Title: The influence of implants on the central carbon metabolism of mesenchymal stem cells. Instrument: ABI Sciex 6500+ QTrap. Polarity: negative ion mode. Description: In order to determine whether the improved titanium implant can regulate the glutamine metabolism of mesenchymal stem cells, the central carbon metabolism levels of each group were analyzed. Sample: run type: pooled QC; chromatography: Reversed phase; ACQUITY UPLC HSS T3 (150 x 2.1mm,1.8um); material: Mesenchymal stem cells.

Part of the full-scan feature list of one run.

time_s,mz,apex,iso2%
631,78.900,1.3e3,-
632,136.800,1.0e3,-
635,205.900,2.0e3,-
640,177.900,4.7e3,-
641,78.900,9.3e3,-
642,136.800,1.3e3,-
662,205.900,3.0e3,-
664,205.900,3.0e3,-
671,136.800,2.3e3,-
680,205.900,2.7e3,-
696,219.800,2.9e5,-
697,177.800,3.3e3,-
698,205.900,2.7e3,-
714,205.900,3.0e3,-
743,205.900,2.3e3,-
753,205.900,1.7e3,-
779,205.900,1.5e6,-
831,136.800,1.7e3,-
845,232.900,2.7e3,-
846,208.300,3.9e5,-
848,78.900,1.3e3,-
850,136.800,1.0e3,-
851,205.900,3.0e3,-
860,136.800,1.3e3,-
866,136.800,1.7e3,-
874,136.800,2.3e3,-
877,78.900,1.0e3,-
885,208.300,1.0e3,-
887,205.900,3.3e3,-
887,136.800,3.3e3,-
888,177.800,4.3e3,-
888,78.900,1.0e3,-
890,177.900,1.7e3,-
893,205.900,1.3e3,-
905,136.800,5.5e4,-
906,177.900,7.9e6,-
911,205.900,2.7e3,-
917,205.900,2.3e3,-
924,177.800,1.2e6,-
928,177.900,4.0e4,-
